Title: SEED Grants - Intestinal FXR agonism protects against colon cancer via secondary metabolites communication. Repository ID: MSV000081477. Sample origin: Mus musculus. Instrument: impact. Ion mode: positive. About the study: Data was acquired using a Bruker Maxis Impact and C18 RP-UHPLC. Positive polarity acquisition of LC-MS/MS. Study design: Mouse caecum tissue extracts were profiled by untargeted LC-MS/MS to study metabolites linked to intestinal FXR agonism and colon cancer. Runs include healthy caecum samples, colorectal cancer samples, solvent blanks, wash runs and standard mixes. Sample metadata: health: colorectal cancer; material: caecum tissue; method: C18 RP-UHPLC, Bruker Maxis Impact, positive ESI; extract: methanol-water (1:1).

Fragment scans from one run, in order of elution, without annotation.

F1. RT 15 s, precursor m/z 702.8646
1) 191.0393=210
2) 196.8634=255
3) 203.0521=999
4) 206.8934=747
5) 208.8906=467
6) 216.9231=812
7) 218.9192=147
8) 222.8727=178
9) 254.8222=295
10) 256.8200=509
11) 258.8158=148
12) 264.8510=192
13) 266.8482=264
14) 268.8459=144
15) 270.7982=190
16) 280.0903=188
17) 390.8005=141
18) 392.7968=230

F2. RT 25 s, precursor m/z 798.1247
1) 160.0758=999
2) 161.0795=103
3) 177.1023=89
4) 622.0300=184
5) 623.0281=33

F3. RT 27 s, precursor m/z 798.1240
1) 160.0755=999
2) 161.0787=104
3) 177.1022=99
4) 622.0297=193
5) 623.0319=26

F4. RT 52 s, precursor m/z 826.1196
1) 146.0613=27
2) 188.0703=288
3) 189.0749=38
4) 205.0970=85
5) 622.0283=999
6) 623.0314=137
7) 624.0336=24

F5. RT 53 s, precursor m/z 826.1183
1) 188.0707=305
2) 189.0742=46
3) 205.0977=71
4) 540.0032=22
5) 622.0292=999
6) 623.0319=116
7) 624.0334=24

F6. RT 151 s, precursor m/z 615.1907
1) 301.0756=259
2) 302.0756=56
3) 316.1373=61
4) 323.0562=73
5) 337.1026=999
6) 338.1100=189
7) 369.2935=57
8) 371.0776=66
9) 372.1277=64
10) 373.1507=54
11) 378.8439=67
12) 416.0273=50
13) 422.4702=62
14) 476.9764=58
15) 482.1193=50
16) 502.0635=59
17) 527.1325=53
18) 599.4970=51

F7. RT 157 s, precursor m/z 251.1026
1) 94.0680=136
2) 98.9760=60
3) 104.0479=121
4) 117.0591=46
5) 118.0653=246
6) 120.0460=196
7) 128.0469=71
8) 132.0432=205
9) 146.0599=999
10) 147.0642=37
11) 150.0552=64
12) 155.0121=52
13) 167.8552=37
14) 174.0533=340
15) 176.0571=36
16) 192.0723=39
17) 193.0630=41
18) 199.0432=44

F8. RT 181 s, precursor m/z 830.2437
1) 141.0667=125
2) 159.0783=105
3) 187.0734=256
4) 205.0815=270
5) 417.1265=120
6) 629.2751=95
7) 697.2294=95
8) 718.3267=154
9) 746.2488=111
10) 755.2512=107
11) 782.2766=187
12) 782.7922=92
13) 790.2632=999
14) 790.7651=809
15) 791.2684=315
16) 791.7728=108
17) 793.2705=354
18) 793.7698=202

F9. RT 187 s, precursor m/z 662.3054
1) 115.0529=194
2) 118.0854=444
3) 120.0818=265
4) 129.1030=553
5) 175.1085=999
6) 186.1251=182
7) 199.0687=176
8) 217.0827=444
9) 232.1323=227
10) 243.1417=169
11) 271.1415=141
12) 274.1024=209
13) 289.1521=451
14) 388.1487=183
15) 418.1946=158
16) 505.2231=198
17) 541.2259=161
18) 559.2346=388

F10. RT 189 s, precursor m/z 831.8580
1) 129.1019=112
2) 171.0782=72
3) 175.1066=59
4) 189.0868=111
5) 217.0820=275
6) 218.0898=43
7) 231.0967=64
8) 289.1475=59
9) 300.1180=68
10) 311.1346=73
11) 318.1278=131
12) 346.1260=89
13) 527.2098=57
14) 562.1999=66
15) 723.8231=76
16) 724.3228=99
17) 787.3546=58
18) 831.8577=999

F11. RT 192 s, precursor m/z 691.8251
1) 120.0818=505
2) 132.1021=160
3) 173.1279=168
4) 185.0887=166
5) 189.0862=999
6) 207.1108=247
7) 217.0830=622
8) 219.1341=462
9) 220.1423=155
10) 235.1087=479
11) 346.1270=139
12) 366.2036=135
13) 447.1760=154
14) 460.2219=185
15) 473.7016=206
16) 500.2300=160
17) 509.2270=281
18) 593.3010=133

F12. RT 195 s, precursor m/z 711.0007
1) 141.1014=219
2) 169.0965=270
3) 175.1187=271
4) 187.1067=205
5) 213.0885=238
6) 215.1008=690
7) 240.1336=288
8) 276.1667=320
9) 314.1694=212
10) 331.1303=299
11) 355.1631=999
12) 460.7022=876
13) 461.2025=419
14) 468.2491=202
15) 492.2377=346
16) 670.3048=280
17) 708.3167=545
18) 709.3182=224

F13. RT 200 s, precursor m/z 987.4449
1) 213.0869=78
2) 217.0818=69
3) 231.0982=86
4) 314.1330=74
5) 314.1704=71
6) 355.1616=198
7) 429.1607=250
8) 454.2251=69
9) 516.1950=137
10) 553.2999=91
11) 627.2281=109
12) 645.2371=134
13) 668.3263=75
14) 746.2812=101
15) 764.2947=999
16) 765.2980=363
17) 766.2973=113
18) 863.3614=108

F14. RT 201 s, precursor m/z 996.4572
1) 169.0969=189
2) 169.1313=119
3) 213.0866=126
4) 215.1011=136
5) 314.1325=160
6) 314.1666=187
7) 429.1606=171
8) 454.2328=185
9) 468.2425=153
10) 482.2604=163
11) 645.2330=188
12) 764.2990=999
13) 765.3019=324
14) 766.2988=182
15) 786.2770=288
16) 841.8571=352
17) 842.3502=199
18) 891.9050=117

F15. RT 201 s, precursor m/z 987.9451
1) 213.0874=94
2) 217.0801=73
3) 314.1304=86
4) 355.1614=144
5) 411.2305=80
6) 429.1679=214
7) 516.1913=97
8) 553.2913=75
9) 627.2304=78
10) 628.2258=80
11) 645.2367=199
12) 670.3079=104
13) 746.2858=104
14) 764.2928=999
15) 765.2957=356
16) 766.3123=84
17) 863.3568=73
18) 897.4200=91

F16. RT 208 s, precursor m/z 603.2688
1) 227.0591=184
2) 245.0695=353
3) 246.0730=38
4) 263.0800=856
5) 264.0832=91
6) 281.0910=89
7) 415.1632=999
8) 416.1673=215
9) 417.1675=31
10) 433.1740=66

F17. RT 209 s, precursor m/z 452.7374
1) 112.0883=204
2) 120.0801=297
3) 155.0814=127
4) 157.1047=175
5) 192.1155=135
6) 195.1133=297
7) 209.1398=162
8) 237.1332=321
9) 263.0831=145
10) 263.1388=999
11) 264.1411=131
12) 274.1548=128
13) 302.1528=107
14) 361.1877=170
15) 371.2069=128
16) 380.2393=180
17) 408.2346=501
18) 409.2354=158

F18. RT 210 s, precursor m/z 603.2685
1) 132.0383=46
2) 171.0072=39
3) 213.0798=41
4) 227.0603=216
5) 228.0624=76
6) 233.0788=43
7) 245.0703=405
8) 247.0728=45
9) 263.0793=900
10) 264.0858=119
11) 272.0966=38
12) 281.0937=238
13) 282.0571=45
14) 319.1147=43
15) 415.1650=999
16) 416.1680=146
17) 455.0186=49
18) 490.5887=38

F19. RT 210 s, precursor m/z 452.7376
1) 112.0894=229
2) 120.0797=234
3) 155.0832=169
4) 157.0991=185
5) 209.1401=499
6) 212.1380=138
7) 237.1377=139
8) 254.1622=192
9) 263.0790=145
10) 263.1386=999
11) 264.1419=325
12) 274.1562=156
13) 361.1882=327
14) 362.1887=151
15) 371.2029=160
16) 380.2414=257
17) 408.2364=457
18) 415.1715=129

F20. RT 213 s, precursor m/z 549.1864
1) 116.0699=51
2) 167.0817=34
3) 173.1268=34
4) 278.9162=33
5) 280.1307=35
6) 296.0794=32
7) 337.1001=35
8) 347.1613=35
9) 370.0622=33
10) 376.9912=40
11) 402.9979=40
12) 423.1043=41
13) 452.8668=38
14) 477.2277=52
15) 513.2026=110
16) 515.1905=35
17) 541.6600=39
18) 549.1866=999

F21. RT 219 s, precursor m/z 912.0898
1) 120.0817=117
2) 129.1032=106
3) 213.0861=116
4) 221.1277=489
5) 222.1309=151
6) 244.1655=425
7) 249.1213=147
8) 270.1072=131
9) 331.1985=131
10) 802.3966=128
11) 802.7324=131
12) 803.0610=90
13) 885.1016=812
14) 885.4343=948
15) 885.7723=999
16) 886.0997=595
17) 886.4409=257
18) 886.7770=107

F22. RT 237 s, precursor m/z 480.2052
1) 107.0504=55
2) 135.0804=892
3) 136.0830=73
4) 161.0979=48
5) 167.0557=37
6) 173.0953=264
7) 174.0984=52
8) 177.0900=39
9) 191.1086=41
10) 193.0842=35
11) 209.1169=999
12) 210.1189=96
13) 223.0793=111
14) 233.1157=61
15) 251.1285=55
16) 283.1046=39
17) 373.1436=34
18) 480.2023=77

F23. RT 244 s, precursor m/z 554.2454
1) 284.0371=13
2) 305.0165=12
3) 501.2163=12
4) 518.1706=16
5) 518.2233=67
6) 519.2197=39
7) 520.2183=13
8) 520.2618=12
9) 535.2001=31
10) 536.2311=243
11) 536.7561=14
12) 537.2413=79
13) 538.2682=19
14) 539.2587=13
15) 545.2504=14
16) 552.2225=13
17) 552.3510=12
18) 554.2452=999

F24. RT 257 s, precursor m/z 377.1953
1) 107.0495=114
2) 108.0515=29
3) 135.0798=999
4) 136.0837=83
5) 144.0792=30
6) 149.0589=42
7) 157.1368=26
8) 189.0453=24
9) 191.1064=46
10) 209.1180=286
11) 210.1190=50
12) 263.0759=26
13) 264.0717=48
14) 281.1033=34
15) 285.1188=36
16) 288.9865=30
17) 320.2646=25
18) 337.2124=36

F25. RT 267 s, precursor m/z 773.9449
1) 126.0217=26
2) 208.0626=23
3) 213.1627=22
4) 227.1429=37
5) 227.1795=21
6) 319.2423=66
7) 337.2530=286
8) 338.2552=62
9) 462.2665=999
10) 463.2704=312
11) 464.2680=83
12) 480.2788=243
13) 481.2815=59
14) 498.2885=118
15) 499.2914=33
16) 516.3003=33

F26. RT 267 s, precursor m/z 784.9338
1) 319.2429=93
2) 337.2514=310
3) 338.2580=73
4) 413.2657=183
5) 462.2660=999
6) 463.2715=246
7) 464.2690=83
8) 480.2770=225
9) 484.2475=207
10) 485.2489=65
11) 498.2898=78
12) 502.2590=257
13) 503.2569=65
14) 520.2720=287
15) 521.2748=157
16) 538.2806=735
17) 539.2809=261
18) 540.2823=66

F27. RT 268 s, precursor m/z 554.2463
1) 148.0092=10
2) 184.0740=9
3) 337.2581=8
4) 395.2571=8
5) 413.2655=15
6) 484.2495=17
7) 500.2121=25
8) 502.2582=13
9) 510.2457=7
10) 516.1892=10
11) 518.2266=27
12) 519.2298=12
13) 536.2344=121
14) 537.2343=33
15) 538.2403=27
16) 539.2777=5
17) 552.2262=6
18) 554.2466=999

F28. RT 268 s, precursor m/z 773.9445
1) 208.0641=64
2) 213.1621=45
3) 227.1488=51
4) 295.2050=43
5) 319.2491=100
6) 320.2484=37
7) 337.2514=287
8) 338.2583=118
9) 395.2680=37
10) 462.2669=999
11) 463.2696=327
12) 464.2679=123
13) 465.2759=45
14) 480.2768=289
15) 481.2774=78
16) 498.2921=149
17) 520.2750=80
18) 538.2836=77

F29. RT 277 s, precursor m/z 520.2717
1) 147.1143=77
2) 148.0042=905
3) 175.1123=74
4) 184.0737=120
5) 186.9883=80
6) 321.2621=73
7) 331.2176=100
8) 333.1071=60
9) 339.2582=88
10) 342.0397=62
11) 361.2522=101
12) 428.2678=64
13) 464.2935=132
14) 465.2845=322
15) 486.2662=999
16) 487.2698=392
17) 504.2839=148
18) 505.2747=66

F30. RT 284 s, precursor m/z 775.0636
1) 232.9470=71
2) 258.1452=142
3) 350.9844=71
4) 379.9387=64
5) 445.0320=67
6) 450.8729=62
7) 540.2291=62
8) 576.7681=82
9) 577.7554=61
10) 604.7820=172
11) 621.8599=71
12) 633.7571=154
13) 681.2283=77
14) 718.6458=146
15) 720.4167=65
16) 731.6896=999
17) 732.6914=119
18) 736.9995=64

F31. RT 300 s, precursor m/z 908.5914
1) 226.1526=29
2) 321.2603=30
3) 331.1878=28
4) 339.2681=87
5) 354.1742=36
6) 431.2827=42
7) 463.2139=35
8) 464.2240=33
9) 464.2806=999
10) 465.2887=313
11) 466.2913=48
12) 467.2868=27
13) 482.2957=136
14) 483.2862=34
15) 499.1950=32
16) 500.3051=111
17) 501.3127=34
18) 519.2087=25

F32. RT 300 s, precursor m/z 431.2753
1) 95.0887=67
2) 132.1026=55
3) 133.1030=67
4) 164.9511=63
5) 179.0639=65
6) 211.1498=56
7) 215.1822=77
8) 231.1405=53
9) 233.1021=61
10) 239.1851=69
11) 265.1386=59
12) 291.2138=65
13) 360.0851=66
14) 393.2804=54
15) 417.2078=56
16) 429.2372=60
17) 429.2717=93
18) 431.2731=999

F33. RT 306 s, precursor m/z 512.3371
1) 104.1093=130
2) 112.0914=59
3) 149.0978=62
4) 163.0135=42
5) 184.0734=999
6) 185.0723=56
7) 201.0144=45
8) 208.0646=41
9) 219.2269=45
10) 235.0868=47
11) 256.9406=41
12) 258.2164=42
13) 313.1350=40
14) 413.2713=47
15) 431.2008=45
16) 447.1735=46
17) 482.8116=43
18) 512.3374=129

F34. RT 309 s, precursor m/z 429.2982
1) 85.0310=486
2) 102.0555=345
3) 111.0790=322
4) 121.0378=309
5) 121.1011=657
6) 125.0966=306
7) 149.1573=368
8) 169.0645=407
9) 209.0629=292
10) 245.1437=397
11) 251.1995=404
12) 269.2224=388
13) 278.0993=296
14) 285.9416=325
15) 287.2203=999
16) 346.1331=539
17) 353.1990=292
18) 354.1740=424

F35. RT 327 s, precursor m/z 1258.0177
1) 169.0968=589
2) 171.1122=183
3) 217.0830=418
4) 229.1215=201
5) 243.1339=273
6) 258.1414=279
7) 259.0937=377
8) 358.1604=291
9) 367.1942=210
10) 411.2210=343
11) 516.2662=999
12) 517.2693=305
13) 613.2397=211
14) 708.3089=247
15) 714.3624=353
16) 744.3381=256
17) 857.4291=347
18) 970.5096=233

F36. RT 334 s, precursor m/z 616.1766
1) 498.1515=22
2) 499.1573=9
3) 543.1487=9
4) 555.1672=30
5) 556.1732=9
6) 557.1636=416
7) 558.1664=147
8) 559.1704=26
9) 614.1833=59
10) 616.1763=999

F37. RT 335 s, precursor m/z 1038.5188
1) 120.0800=321
2) 129.1010=260
3) 173.1276=511
4) 201.1242=305
5) 234.1084=269
6) 240.1320=283
7) 254.1459=230
8) 361.1828=580
9) 474.2659=271
10) 509.2076=271
11) 565.7519=389
12) 587.3503=361
13) 622.7942=256
14) 688.4009=999
15) 689.4019=300
16) 801.4799=695
17) 802.4876=313
18) 1017.4047=484

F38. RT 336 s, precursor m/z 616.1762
1) 498.1487=32
2) 543.1455=11
3) 555.1688=30
4) 556.1691=11
5) 557.1631=449
6) 558.1647=169
7) 559.1696=27
8) 614.1809=66
9) 616.1760=999

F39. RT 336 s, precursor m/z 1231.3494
1) 135.0022=35
2) 187.1068=99
3) 201.1225=34
4) 213.0873=53
5) 240.1350=34
6) 498.1514=50
7) 567.2092=83
8) 570.1818=47
9) 571.1802=225
10) 572.1805=67
11) 613.1722=63
12) 614.1796=39
13) 615.1673=999
14) 616.1719=553
15) 617.1763=73
16) 670.3773=37
17) 1229.3650=42
18) 1231.3530=366

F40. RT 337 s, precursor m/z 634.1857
1) 141.0679=23
2) 225.2012=22
3) 498.1514=28
4) 557.1625=175
5) 558.1628=47
6) 589.0939=27
7) 615.1786=42
8) 616.1748=999
9) 616.2844=20
10) 617.1805=329
11) 618.1828=45

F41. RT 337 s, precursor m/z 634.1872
1) 175.1508=25
2) 212.1789=26
3) 377.0280=25
4) 380.9607=22
5) 386.2110=25
6) 469.8087=24
7) 534.1874=23
8) 545.1543=29
9) 557.1629=194
10) 558.1691=82
11) 559.1624=60
12) 601.1545=22
13) 614.1765=74
14) 616.1758=999
15) 616.3970=22
16) 617.1790=333
17) 618.1833=85
18) 619.1933=22

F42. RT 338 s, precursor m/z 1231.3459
1) 258.1458=246
2) 270.1047=87
3) 274.0940=85
4) 340.0858=72
5) 355.1195=72
6) 485.3236=79
7) 498.1484=81
8) 549.1859=90
9) 567.2072=167
10) 571.1776=177
11) 572.1782=149
12) 615.1691=999
13) 616.1714=331
14) 617.1879=73
15) 698.2443=93
16) 1110.5751=78
17) 1150.9210=71
18) 1231.3456=529

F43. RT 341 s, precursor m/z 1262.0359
1) 141.1010=196
2) 169.0984=313
3) 217.0791=178
4) 231.0980=231
5) 235.0948=244
6) 258.1470=306
7) 259.0902=182
8) 282.1842=181
9) 348.1784=250
10) 387.1871=158
11) 411.2247=346
12) 470.1872=147
13) 516.2650=999
14) 714.3650=163
15) 726.3304=175
16) 744.3328=181
17) 857.4270=306
18) 970.5078=255

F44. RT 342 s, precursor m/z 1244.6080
1) 120.0801=291
2) 169.0959=163
3) 213.0852=164
4) 230.1139=128
5) 258.1441=824
6) 270.1075=270
7) 355.1249=187
8) 385.1361=315
9) 426.2336=259
10) 549.1931=330
11) 554.3307=175
12) 567.2066=999
13) 568.2061=271
14) 683.3689=142
15) 698.2411=207
16) 812.4166=256
17) 813.4205=150
18) 1039.5487=144

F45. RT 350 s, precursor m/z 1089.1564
1) 120.0817=999
2) 129.1033=278
3) 169.0999=244
4) 213.0863=278
5) 258.1461=827
6) 270.1100=229
7) 385.1434=309
8) 426.2350=559
9) 549.1943=317
10) 554.3251=289
11) 567.2081=902
12) 568.2045=318
13) 683.3772=279
14) 698.2431=248
15) 812.4170=402
16) 826.3033=190
17) 1039.5354=218
18) 1040.5446=206

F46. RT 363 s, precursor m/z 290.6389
1) 86.0992=111
2) 104.1084=336
3) 124.9993=295
4) 136.9299=115
5) 139.0305=93
6) 149.0101=294
7) 162.9454=305
8) 167.0218=337
9) 172.9522=184
10) 180.9591=137
11) 184.0729=999
12) 190.9630=605
13) 192.9614=98
14) 198.9711=150
15) 208.9736=95
16) 216.9774=671
17) 228.9796=193
18) 234.9943=114

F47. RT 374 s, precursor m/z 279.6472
1) 98.9844=106
2) 104.1083=176
3) 118.9199=97
4) 125.0003=483
5) 136.9313=292
6) 154.9410=103
7) 162.9468=103
8) 165.0077=94
9) 172.9542=152
10) 180.9584=171
11) 181.0251=241
12) 184.0727=999
13) 190.9629=376
14) 198.9669=138
15) 216.9786=506
16) 228.9785=137
17) 240.0997=263
18) 257.1043=106

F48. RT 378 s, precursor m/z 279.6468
1) 104.1067=375
2) 112.9918=76
3) 125.0011=270
4) 131.0025=159
5) 136.9314=145
6) 149.0144=191
7) 154.9416=101
8) 162.9466=174
9) 167.0220=286
10) 172.9523=225
11) 180.9581=195
12) 184.0746=999
13) 190.9626=668
14) 198.9675=171
15) 210.9702=88
16) 216.9793=497
17) 228.9787=247
18) 234.9903=95

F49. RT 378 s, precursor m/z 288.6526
1) 104.1082=289
2) 125.0005=466
3) 149.0133=221
4) 172.9556=131
5) 181.0260=174
6) 184.0733=999
7) 188.9231=135
8) 190.9632=364
9) 196.9306=331
10) 214.9408=434
11) 216.9796=360
12) 228.9805=157
13) 231.9310=117
14) 237.9928=300
15) 240.1001=169
16) 252.9549=227
17) 256.0034=631
18) 274.0146=229

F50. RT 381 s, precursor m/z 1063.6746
1) 104.1079=242
2) 184.0739=504
3) 185.0754=25
4) 483.2493=135
5) 484.2529=44
6) 502.3312=65
7) 520.3413=999
8) 521.3450=288
9) 522.3450=45
10) 526.3312=51
11) 542.3223=307
12) 543.3245=98
13) 544.3406=949
14) 545.3452=262
15) 546.3473=54
16) 1061.6578=38
17) 1063.6753=193

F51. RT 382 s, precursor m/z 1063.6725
1) 104.1087=525
2) 184.0752=386
3) 185.0718=59
4) 483.2529=295
5) 484.2537=149
6) 520.3416=998
7) 521.3418=189
8) 522.3598=78
9) 526.3303=60
10) 542.3260=633
11) 542.3873=81
12) 543.3235=166
13) 544.3405=999
14) 545.3457=293
15) 546.3459=74
16) 566.3232=96
17) 1061.6582=72
18) 1063.6844=182

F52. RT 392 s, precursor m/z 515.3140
1) 104.1078=255
2) 146.9823=144
3) 184.0734=46
4) 216.9789=42
5) 240.1006=27
6) 313.2737=275
7) 314.2759=25
8) 415.2223=29
9) 459.2485=999
10) 460.2534=59
11) 478.2599=22
12) 478.3292=90
13) 479.3347=23
14) 515.3131=22

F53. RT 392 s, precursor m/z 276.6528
1) 104.1093=457
2) 112.9901=257
3) 118.9220=111
4) 125.0007=242
5) 131.0035=92
6) 136.9323=188
7) 154.9408=135
8) 162.9462=354
9) 167.0223=231
10) 172.9525=230
11) 180.9561=253
12) 184.0727=999
13) 190.9625=493
14) 192.9590=103
15) 198.9692=207
16) 210.9698=126
17) 216.9791=566
18) 228.9811=210

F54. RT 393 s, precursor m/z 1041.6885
1) 104.1073=162
2) 184.0735=440
3) 478.3291=58
4) 496.3399=999
5) 497.3434=233
6) 498.3457=43
7) 528.3452=44
8) 529.3484=21
9) 546.3558=976
10) 547.3593=275
11) 548.3627=45
12) 1041.6866=265

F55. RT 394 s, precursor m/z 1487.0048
1) 104.1080=68
2) 184.0744=88
3) 478.3348=47
4) 496.3398=999
5) 497.3426=279
6) 498.3455=50
7) 599.4354=34
8) 991.6725=488
9) 992.6768=252
10) 993.6804=79

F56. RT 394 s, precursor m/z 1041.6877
1) 104.1073=220
2) 184.0734=694
3) 459.2493=126
4) 478.3278=73
5) 485.2621=57
6) 496.3402=999
7) 497.3428=264
8) 498.3451=37
9) 518.3217=280
10) 519.3267=66
11) 522.3571=70
12) 528.3428=51
13) 544.3383=212
14) 545.3392=50
15) 546.3558=911
16) 547.3581=234
17) 1039.6711=47
18) 1041.6864=179

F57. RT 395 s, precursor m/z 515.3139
1) 86.0974=25
2) 104.1071=293
3) 146.9810=145
4) 184.0711=43
5) 216.9759=28
6) 313.2731=260
7) 415.2249=43
8) 449.2019=20
9) 459.2478=999
10) 460.2489=80
11) 478.3304=38

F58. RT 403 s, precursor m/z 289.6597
1) 104.1090=260
2) 124.9996=238
3) 149.0109=150
4) 167.0218=119
5) 180.9571=111
6) 184.0732=999
7) 188.9232=117
8) 190.9632=295
9) 196.9293=168
10) 198.9664=165
11) 206.9288=106
12) 214.9413=294
13) 216.9770=297
14) 228.9761=139
15) 232.9524=109
16) 237.9916=204
17) 256.0044=360
18) 274.0131=163

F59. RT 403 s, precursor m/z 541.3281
1) 104.1077=250
2) 146.9814=129
3) 164.9933=20
4) 184.0726=50
5) 216.9774=20
6) 339.2185=22
7) 339.2885=221
8) 441.2385=42
9) 475.2131=31
10) 485.2630=999
11) 486.2659=84
12) 504.3465=62
13) 505.3454=23
14) 541.3289=29

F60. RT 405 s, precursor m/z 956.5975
1) 104.1071=140
2) 184.0738=374
3) 185.0718=24
4) 216.0627=21
5) 482.3587=43
6) 485.2629=37
7) 496.3432=68
8) 502.3196=27
9) 504.3498=114
10) 505.3385=21
11) 518.3274=37
12) 520.3541=40
13) 522.3564=999
14) 523.3587=326
15) 524.3590=55
16) 544.3385=38
17) 545.3356=21
18) 829.9780=23

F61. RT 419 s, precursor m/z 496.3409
1) 86.0985=35
2) 98.9845=24
3) 99.0162=26
4) 104.1086=173
5) 124.9999=94
6) 153.0507=26
7) 166.0689=22
8) 184.0743=999
9) 185.0480=26
10) 256.2652=21
11) 313.2742=31
12) 345.2174=26
13) 386.9189=22
14) 478.3251=42
15) 489.1276=22
16) 496.3394=101

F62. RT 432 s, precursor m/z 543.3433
1) 104.1072=209
2) 146.9811=133
3) 184.0723=28
4) 341.3042=219
5) 443.2520=24
6) 487.2778=999
7) 488.2813=70
8) 506.3595=58
9) 507.3619=23

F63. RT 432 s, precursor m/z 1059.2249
1) 104.1076=200
2) 184.0725=231
3) 185.0782=23
4) 487.2776=240
5) 488.2817=61
6) 506.3605=49
7) 524.3699=999
8) 525.3723=260
9) 526.3741=59
10) 538.3846=33
11) 546.3517=792
12) 547.3550=224
13) 548.3592=36
14) 627.4668=23
15) 1047.7312=167
16) 1048.7373=99
17) 1049.7355=31

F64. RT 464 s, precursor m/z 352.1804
1) 130.9993=387
2) 132.9955=225
3) 142.9982=331
4) 161.0086=284
5) 169.0157=231
6) 170.9951=450
7) 174.9895=442
8) 181.0523=225
9) 183.0332=346
10) 185.0105=931
11) 187.0075=242
12) 189.0055=999
13) 199.0257=396
14) 203.0217=362
15) 307.1377=351
16) 309.1506=224
17) 325.1416=365
18) 327.1598=558

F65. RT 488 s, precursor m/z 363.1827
1) 116.9837=275
2) 140.9865=623
3) 146.9965=240
4) 153.0218=350
5) 157.0118=266
6) 167.0000=320
7) 169.0150=384
8) 170.9946=486
9) 174.9909=999
10) 176.9833=261
11) 177.0211=230
12) 182.9956=288
13) 185.0109=309
14) 189.0051=711
15) 190.9986=305
16) 203.0241=328
17) 211.0274=315
18) 345.2062=369

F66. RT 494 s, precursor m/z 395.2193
1) 116.9738=233
2) 131.0002=260
3) 140.9852=170
4) 148.9617=272
5) 157.0148=176
6) 158.9960=236
7) 170.9958=313
8) 173.0105=224
9) 174.9915=999
10) 176.9852=239
11) 177.0049=325
12) 185.0099=260
13) 189.0055=676
14) 191.0020=205
15) 199.0253=186
16) 203.0232=263
17) 209.0836=195
18) 367.2017=235

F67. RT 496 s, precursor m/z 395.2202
1) 116.9845=253
2) 131.0003=154
3) 148.9622=384
4) 156.9792=159
5) 158.9931=178
6) 161.0098=186
7) 167.0378=148
8) 170.9933=267
9) 172.9921=186
10) 173.0113=310
11) 174.9908=999
12) 176.9875=289
13) 177.0045=389
14) 185.0112=360
15) 189.0056=877
16) 191.0033=189
17) 203.0204=415
18) 367.2002=192

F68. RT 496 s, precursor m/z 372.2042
1) 116.9825=164
2) 130.9986=218
3) 148.9626=373
4) 150.9610=226
5) 153.0212=211
6) 167.0340=197
7) 170.9922=171
8) 174.9896=999
9) 176.9826=215
10) 177.0045=297
11) 185.0098=149
12) 189.0060=456
13) 191.0005=281
14) 191.0203=251
15) 203.0214=251
16) 283.0252=156
17) 285.0076=209
18) 327.1627=144

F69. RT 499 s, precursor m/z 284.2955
1) 91.0474=47
2) 95.0870=81
3) 115.9641=53
4) 133.9810=48
5) 184.0753=53
6) 190.8710=48
7) 200.1320=41
8) 202.8641=84
9) 204.8678=98
10) 208.8847=75
11) 210.8832=90
12) 212.8833=58
13) 215.8886=48
14) 226.8952=123
15) 230.8789=44
16) 241.1352=50
17) 249.9177=46
18) 284.2947=999

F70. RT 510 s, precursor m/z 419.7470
1) 86.0973=175
2) 125.0028=267
3) 132.9919=162
4) 149.0111=173
5) 155.0145=157
6) 163.0159=381
7) 169.0121=168
8) 174.9892=190
9) 181.0276=353
10) 184.0725=999
11) 185.0110=270
12) 189.0031=217
13) 199.0273=280
14) 203.0194=204
15) 258.0023=204
16) 334.1697=256
17) 335.1711=327
18) 353.1805=190

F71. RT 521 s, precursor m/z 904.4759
1) 105.0859=33
2) 133.0878=55
3) 184.0718=81
4) 206.0542=50
5) 263.2352=35
6) 283.0155=64
7) 303.9824=43
8) 305.9809=999
9) 306.9825=137
10) 307.9759=45
11) 502.3305=55
12) 600.4927=42
13) 623.5095=46
14) 626.2493=34
15) 635.4813=43
16) 743.4589=36
17) 902.4954=36
18) 904.4711=325

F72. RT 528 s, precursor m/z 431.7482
1) 86.0967=152
2) 124.9989=447
3) 140.9854=357
4) 151.0029=143
5) 163.0146=642
6) 167.0049=222
7) 168.9952=158
8) 181.0266=242
9) 184.0725=999
10) 186.9939=134
11) 189.0091=139
12) 191.0054=223
13) 199.0042=165
14) 203.0115=137
15) 213.0202=157
16) 215.0203=253
17) 283.2621=167
18) 419.2547=280

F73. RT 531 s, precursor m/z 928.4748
1) 89.0594=31
2) 104.1090=41
3) 184.0728=69
4) 260.9235=31
5) 284.0000=31
6) 289.9800=37
7) 303.9874=55
8) 305.9807=999
9) 306.9807=137
10) 307.9853=41
11) 602.2598=56
12) 623.5061=41
13) 624.5126=33
14) 767.4478=38
15) 768.4718=37
16) 826.5386=36
17) 926.4869=38
18) 928.4774=449

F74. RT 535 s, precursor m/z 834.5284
1) 124.9998=45
2) 146.9801=47
3) 163.0166=52
4) 184.0729=999
5) 185.0746=42
6) 478.3291=434
7) 479.3300=89
8) 496.2350=78
9) 550.3277=479
10) 551.3290=169
11) 623.4985=133
12) 624.5027=51
13) 647.4877=94
14) 648.4911=65
15) 771.4817=51
16) 772.4852=78
17) 831.5565=59
18) 832.5746=48
